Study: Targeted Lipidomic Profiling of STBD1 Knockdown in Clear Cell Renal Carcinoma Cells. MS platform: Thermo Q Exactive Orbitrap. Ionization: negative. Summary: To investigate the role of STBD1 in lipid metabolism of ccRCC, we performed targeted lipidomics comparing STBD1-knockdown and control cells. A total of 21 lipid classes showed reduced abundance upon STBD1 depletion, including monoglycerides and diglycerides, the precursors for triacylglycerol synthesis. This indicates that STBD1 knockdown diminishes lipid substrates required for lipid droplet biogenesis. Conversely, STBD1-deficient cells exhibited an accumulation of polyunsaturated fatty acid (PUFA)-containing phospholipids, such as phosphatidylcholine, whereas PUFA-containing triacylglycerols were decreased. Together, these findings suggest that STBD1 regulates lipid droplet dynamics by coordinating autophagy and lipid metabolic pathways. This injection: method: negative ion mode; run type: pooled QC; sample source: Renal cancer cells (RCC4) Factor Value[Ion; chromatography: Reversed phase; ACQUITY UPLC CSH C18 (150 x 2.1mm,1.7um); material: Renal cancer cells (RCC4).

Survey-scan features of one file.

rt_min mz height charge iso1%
11.07 1104.5580 2.3e4 - -
11.07 743.5441 2.0e4 - -
11.09 843.6621 1.1e5 1 56
11.09 675.5601 1.1e5 - -
11.09 755.5798 8.7e4 1 36
11.09 666.5288 6.6e4 - -
11.09 822.5698 4.6e4 1 44
11.09 693.5470 3.1e4 - -
11.09 230.9557 1.6e4 - -
11.09 925.6641 1.5e4 - -
11.12 716.5589 1.6e5 1 44
11.12 1219.8056 9.2e4 1 99
11.12 892.6440 5.0e4 1 56
11.12 911.6555 4.2e4 1 45
11.12 856.6079 3.9e4 1 63
11.12 215.8682 2.8e4 - -
11.12 784.5475 2.8e4 - -
11.12 694.6000 2.8e4 - -
11.12 732.5554 2.7e4 - -
11.12 1042.5206 2.6e4 1 81
11.12 878.5126 2.5e4 - -
11.12 742.5752 2.4e4 - -
11.12 650.8689 2.3e4 - -
11.12 787.5957 2.1e4 - -
11.12 279.8569 2.0e4 - -
11.12 1174.8039 1.9e4 - -
11.12 979.6395 1.9e4 - -
11.12 376.9040 1.8e4 - -
11.12 325.8628 1.6e4 - -
11.12 512.8790 1.5e4 - -
11.12 1094.5233 1.5e4 - -
11.12 299.9610 1.4e4 - -
11.12 507.8765 1.4e4 - -
11.15 820.6108 5.3e4 1 41
11.15 864.5762 4.2e4 - -
11.15 840.7824 3.2e4 1 53
11.15 850.8117 2.4e4 - -
11.15 932.5633 2.0e4 1 71
11.15 964.7878 2.0e4 - -
11.15 982.5973 1.9e4 - -
11.15 396.8915 1.9e4 - -
11.15 500.8533 1.6e4 - -
11.15 852.5355 1.5e4 - -
11.15 440.8899 1.5e4 - -
11.15 1195.9619 1.4e4 - -
11.17 609.5584 1.8e5 1 39
11.17 919.6293 1.7e5 - -
11.17 680.5435 1.1e5 - -
11.17 931.6766 1.0e5 1 62
11.17 648.4769 9.7e4 - -
11.17 599.5299 8.2e4 - -
11.17 646.4790 7.6e4 - -
11.17 857.6760 6.1e4 1 45
11.17 982.5400 1.8e4 - -
11.17 867.8013 1.8e4 - -
11.17 926.5713 1.5e4 - -
11.20 688.5895 2.0e5 1 51
11.20 1132.7733 1.3e5 1 65
11.20 678.5612 1.3e5 1 43
11.20 1236.7366 1.2e5 1 61
11.20 802.5758 1.1e5 1 56
11.20 1382.7412 9.8e4 1 64
11.20 846.5646 8.6e4 1 52
11.20 884.6010 7.9e4 1 42
11.20 705.5797 7.6e4 - -
11.20 914.6123 4.9e4 1 45
11.20 910.6553 4.8e4 - -
11.20 914.5522 3.3e4 1 59
11.20 956.5222 3.0e4 - -
11.20 1305.7281 2.6e4 - -
11.20 836.5372 2.0e4 - -
11.20 572.8526 1.8e4 - -
11.20 946.4988 1.7e4 - -
11.20 240.9287 1.6e4 - -
11.20 941.6289 1.6e4 - -
11.20 468.8971 1.5e4 - -
11.23 820.5494 1.1e5 1 43
11.23 872.6391 1.1e5 1 55
11.23 1536.9141 6.1e4 1 89
11.23 708.6152 4.3e4 - -
11.23 952.5868 3.5e4 1 46
11.23 868.6452 3.4e4 - -
11.23 638.5745 3.2e4 - -
11.23 889.5382 2.2e4 - -
11.23 898.5792 1.9e4 - -
11.23 628.5454 1.9e4 - -
11.23 1024.5111 1.7e4 - -
11.23 430.9276 1.5e4 - -
11.26 817.6162 2.0e5 - -
11.26 1220.7498 1.6e5 1 69
11.26 1142.7353 1.1e5 1 72
11.26 896.6431 8.4e4 - -
11.26 1288.7376 6.0e4 - -
11.26 942.6347 3.3e4 - -
11.26 1020.5749 1.7e4 - -
11.26 962.6460 1.4e4 - -
11.28 794.6185 1.9e5 1 33
11.28 870.6293 1.5e5 1 61
11.28 682.6000 9.3e4 1 39
11.28 1333.8351 7.3e4 1 97
11.28 672.5711 6.9e4 1 49
11.28 894.6602 6.8e4 1 70
11.28 916.6195 6.0e4 1 75
11.28 938.6184 3.4e4 - -
11.28 699.5905 3.2e4 - -
11.28 1401.8209 3.0e4 - -
11.28 987.6165 2.4e4 - -
11.28 766.7084 1.8e4 - -
11.28 300.9026 1.6e4 - -
11.31 940.5672 1.3e5 1 46
11.31 945.6446 7.5e4 1 51
11.31 1008.5539 6.9e4 1 65
11.31 862.5510 4.6e4 - -
11.31 1076.5406 3.8e4 1 62
11.31 1144.5277 2.7e4 - -
11.31 998.5263 2.1e4 - -
11.31 269.1762 1.5e4 - -
11.34 712.6108 1.6e5 1 43
11.34 702.5816 1.1e5 1 41
11.34 614.5293 7.5e4 - -
11.34 820.5878 6.1e4 1 58
11.34 729.6005 3.1e4 - -
11.34 504.8651 1.9e4 - -
11.34 1002.5347 1.8e4 1 70
11.34 444.8917 1.7e4 - -
11.34 714.8440 1.6e4 - -
11.34 231.9175 1.5e4 - -
11.34 333.9387 1.5e4 - -
11.36 624.5580 1.2e5 1 41
11.36 996.5753 6.2e4 1 61
11.36 803.5928 5.4e4 - -
11.36 510.8820 5.2e4 - -
11.36 1064.5625 4.2e4 1 46
11.36 850.5704 3.5e4 1 69
11.36 848.5787 2.7e4 1 75
11.36 732.5918 2.7e4 - -
11.36 918.5594 2.6e4 1 58
11.36 229.9203 2.4e4 - -
11.36 986.5478 2.4e4 - -
11.36 210.9494 2.3e4 - -
11.36 1054.5385 2.1e4 - -
11.36 1132.5506 1.9e4 - -
11.39 780.5921 1.6e5 1 50
11.39 908.6450 1.3e5 1 71
11.39 928.5874 1.0e5 1 58
11.39 857.6463 5.5e4 - -
11.39 1480.9262 4.8e4 - -
11.39 1158.5648 2.3e4 - -
11.39 296.8908 2.2e4 - -
11.42 954.6013 1.2e5 1 44
11.42 862.6552 1.2e5 1 63
11.42 940.6706 6.7e4 1 73
11.42 876.5863 4.4e4 1 68
11.42 826.5608 4.1e4 1 59
11.42 809.6031 4.0e4 - -
11.42 1090.5785 3.3e4 1 76
11.42 944.5737 3.1e4 1 96
11.42 654.5680 2.9e4 - -
11.42 325.8625 2.8e4 - -
11.42 889.6752 2.3e4 - -
11.42 646.8569 2.2e4 - -
11.42 865.5798 2.1e4 - -
11.42 299.0026 1.6e4 - -
11.42 254.9267 1.6e4 - -
11.42 988.5466 1.5e4 - -
11.44 814.6425 1.9e5 1 57
11.44 784.5867 1.6e5 1 44
11.44 770.5324 1.2e5 1 56
11.44 1022.5908 7.3e4 1 56
11.44 838.5196 5.5e4 1 61
11.44 829.6067 5.0e4 - -
11.44 852.5748 3.8e4 1 78
11.44 882.6272 3.3e4 - -
11.44 906.5063 3.3e4 - -
11.44 920.5611 3.1e4 - -
11.44 948.5860 2.5e4 - -
11.44 1016.5783 2.1e4 - -
11.44 1080.5494 1.9e4 - -
11.47 796.5868 1.7e5 1 58
11.47 854.6739 1.7e5 1 49
11.47 846.6716 1.5e5 - -
11.47 844.6442 1.4e5 1 55
11.47 676.5890 9.3e4 - -
11.47 822.5644 6.4e4 1 54
11.47 666.5606 5.6e4 - -
11.47 686.5949 4.4e4 - -
11.47 1277.8480 3.8e4 - -
11.47 493.2426 3.1e4 - -
11.47 838.6365 2.8e4 - -
11.47 315.2544 2.7e4 - -
11.47 1012.5602 2.6e4 1 74
11.47 894.5458 2.1e4 - -
11.47 249.1744 1.9e4 - -
11.47 237.1084 1.8e4 - -
11.47 213.0150 1.7e4 - -
11.47 1046.5039 1.6e4 - -
11.47 233.1546 1.5e4 - -
11.47 281.2492 1.5e4 - -
11.50 786.5196 1.9e5 1 48
11.50 1033.7164 1.7e5 - -
11.50 1074.6840 1.5e5 1 46
11.50 854.5073 1.2e5 1 52
11.50 813.5406 1.1e5 1 34
11.50 1701.2897 8.5e4 - -
11.50 1220.6882 8.4e4 1 67
11.50 858.5181 7.8e4 1 53
11.50 874.5968 6.8e4 1 64
11.50 822.6029 6.7e4 1 39
11.50 1142.6713 5.5e4 1 81
11.50 1130.7028 5.1e4 - -
11.50 994.4926 5.1e4 1 53
11.50 990.4819 5.1e4 1 57
11.50 766.5771 4.2e4 - -
11.50 845.6771 3.9e4 - -
11.50 942.5798 3.3e4 - -
11.50 933.6913 2.8e4 - -
11.50 1055.4625 2.6e4 - -
11.50 871.6649 2.4e4 - -
11.50 978.5144 2.3e4 - -
11.50 1204.4740 2.3e4 - -
11.50 890.5914 1.9e4 - -
11.50 231.8711 1.9e4 - -
11.50 253.1809 1.8e4 - -
11.50 1068.8610 1.6e4 - -
11.50 1365.9755 1.6e4 - -
11.50 373.2234 1.4e4 - -
11.52 1000.5094 1.6e5 1 54
11.52 778.5767 1.5e5 1 41
11.52 922.4947 7.6e4 1 57
11.52 926.5063 7.1e4 1 67
11.52 1068.4959 6.9e4 1 64
11.52 1480.1082 5.6e4 1 81
11.52 1136.4844 4.9e4 1 52
11.52 1062.4810 4.8e4 1 55
11.52 910.5283 4.3e4 - -
11.52 848.5156 3.2e4 - -
11.52 846.5630 3.0e4 - -
11.52 1058.4685 2.8e4 - -
11.52 987.4755 2.7e4 - -
11.52 742.5758 2.6e4 - -
11.52 828.4890 2.6e4 1 78
11.52 873.4863 2.4e4 - -
11.52 867.6764 2.4e4 - -
11.52 1116.6506 2.2e4 - -
11.52 206.9421 2.1e4 - -
11.52 387.2392 1.9e4 - -
11.52 215.1650 1.9e4 - -
11.52 1272.4633 1.7e4 - -
11.55 944.7045 1.5e5 1 46
11.55 1126.6845 1.1e5 - -
11.55 1130.4677 2.7e4 - -
11.55 250.9814 2.1e4 - -
11.55 248.7740 2.1e4 - -
11.55 227.0924 1.5e4 - -
11.55 269.1397 1.4e4 - -
11.58 667.4253 4.5e4 - -
11.58 818.5957 2.6e4 - -
11.58 487.3223 2.4e4 - -
11.58 872.5675 2.1e4 - -
11.58 285.9088 1.8e4 - -
11.58 208.0647 1.5e4 - -
11.60 656.5162 1.5e5 - -
11.60 1248.7817 1.3e5 1 77
11.60 772.5480 1.3e5 1 43
11.60 1170.7643 7.4e4 1 66
11.60 361.1637 6.6e4 - -
11.60 474.2863 6.1e4 1 21
11.60 647.4840 6.1e4 - -
11.60 421.2270 5.5e4 - -
11.60 840.5353 5.3e4 1 44
11.60 960.5931 3.8e4 - -
11.60 1316.7699 3.6e4 - -
11.60 908.5238 3.1e4 - -
11.60 1119.5953 3.1e4 - -
11.60 247.9828 2.8e4 - -
11.60 220.1466 2.6e4 - -
11.60 1134.7918 2.6e4 - -
11.60 909.6448 2.2e4 - -
11.60 335.8914 2.1e4 - -
11.60 299.9610 1.9e4 - -
11.60 217.8654 1.9e4 - -
11.60 489.2781 1.9e4 - -
11.60 762.5196 1.8e4 - -
11.60 275.8797 1.7e4 - -
11.60 440.8899 1.6e4 - -
11.60 830.5063 1.5e4 - -
11.63 847.6495 1.2e5 1 69
11.63 797.6539 7.9e4 1 63
11.63 1129.6257 7.5e4 1 55
11.63 983.6223 6.3e4 - -
11.63 916.6387 5.0e4 1 83
11.63 1051.6097 4.3e4 1 51
11.63 225.8971 3.8e4 - -
11.63 1055.6225 3.6e4 1 50
11.63 1197.6131 3.6e4 1 58
11.63 987.6327 2.6e4 - -
11.63 241.9462 2.5e4 - -
11.63 1265.6002 2.2e4 - -
11.63 875.6698 2.0e4 - -
11.63 1010.6358 1.7e4 - -
11.63 882.5267 1.6e4 - -
11.63 880.5266 1.5e4 - -
11.66 1154.7786 1.8e5 1 59
11.66 756.5908 1.3e5 1 47
11.66 1061.6384 1.2e5 1 58
11.66 1222.7660 5.9e4 - -
11.66 1144.7504 3.1e4 - -
11.66 890.5515 2.9e4 - -
11.66 210.9494 2.3e4 - -
11.66 1123.6088 1.9e4 - -
11.66 283.2281 1.7e4 - -
11.69 899.6484 1.7e5 1 60
11.69 934.5380 1.3e5 1 43
11.69 682.5318 1.1e5 - -
11.69 821.6350 6.1e4 1 28
11.69 673.4997 5.7e4 1 64
11.69 1002.5211 4.8e4 1 63
11.69 1035.6228 4.7e4 1 52
11.69 912.5951 3.3e4 1 44
11.69 873.6243 3.2e4 - -
11.69 1070.5076 3.1e4 - -
11.69 893.6096 2.8e4 - -
11.69 815.5549 2.8e4 - -
11.69 860.5333 2.3e4 - -
11.69 958.5386 2.0e4 - -
11.69 868.5984 2.0e4 - -
11.69 883.5388 1.8e4 - -
11.69 1138.4985 1.6e4 - -
11.71 967.6349 8.1e4 1 60
11.71 902.6105 6.4e4 1 57
11.71 1192.7946 6.1e4 1 70
11.71 1103.6107 2.9e4 - -
11.71 889.6205 2.9e4 - -
11.71 928.5192 2.8e4 - -
11.71 992.4882 2.4e4 - -
11.71 957.6061 2.1e4 - -
11.71 925.5124 1.9e4 - -
11.71 229.1808 1.6e4 - -
11.71 878.5138 1.6e4 - -
11.71 213.0768 1.5e4 - -
11.74 626.5733 7.9e4 - -
11.74 716.5618 2.2e4 - -
11.74 851.6141 1.9e4 1 78
11.76 709.5445 1.5e5 1 47
11.76 928.6277 1.4e5 1 60
11.76 996.6140 6.8e4 1 51
11.76 708.5477 3.9e4 - -
11.76 1064.6010 3.3e4 1 69
11.76 1129.7483 2.5e4 1 58
11.76 883.6924 2.4e4 - -
11.76 858.6279 2.4e4 - -
11.76 279.8568 2.2e4 - -
11.76 973.5907 1.8e4 - -
11.76 718.8563 1.7e4 - -
11.76 206.9422 1.5e4 - -
11.76 1038.5847 1.5e4 - -
11.76 270.2159 1.4e4 - -
11.79 769.6240 1.6e5 1 61
11.79 1166.7794 1.3e5 1 65
11.79 954.6437 7.5e4 1 61
11.79 737.5946 4.1e4 - -
11.79 911.6647 4.0e4 - -
11.79 797.6056 3.4e4 - -
11.79 936.6709 2.9e4 1 56
11.79 918.5979 2.3e4 - -
11.79 306.9378 2.3e4 - -
11.79 1132.5898 1.9e4 - -
11.79 1023.6367 1.9e4 - -
11.79 325.8626 1.7e4 - -
11.79 231.9175 1.6e4 - -
11.79 289.8858 1.5e4 - -
11.79 255.8224 1.4e4 - -
11.82 816.6568 4.2e4 - -
11.82 837.6098 2.2e4 - -
11.82 714.8443 2.0e4 - -
11.82 243.9531 1.6e4 - -
11.82 507.8762 1.6e4 - -
11.82 884.6419 1.5e4 - -
11.85 686.5867 7.4e4 1 48
11.85 371.9013 2.7e4 - -
11.85 824.5766 2.3e4 - -
11.85 1190.7704 1.7e4 - -
11.87 678.6056 1.2e5 1 41
11.87 743.6142 1.1e5 1 49
11.87 696.6164 1.0e5 1 52
11.87 1154.7160 1.0e5 - -
11.87 1495.9455 8.8e4 - -
11.87 972.7354 8.5e4 - -
11.87 840.6065 8.2e4 - -
11.87 668.5767 5.3e4 - -
11.87 698.5108 5.0e4 - -
11.87 1076.6993 4.5e4 - -
11.87 681.6225 4.2e4 - -
11.87 1022.6335 3.0e4 - -
11.87 209.0818 1.9e4 - -
11.90 778.5666 1.4e5 1 57
11.90 699.5142 4.4e4 - -
11.90 400.9093 3.6e4 - -
11.90 962.6848 2.4e4 - -
11.90 566.9027 1.8e4 - -
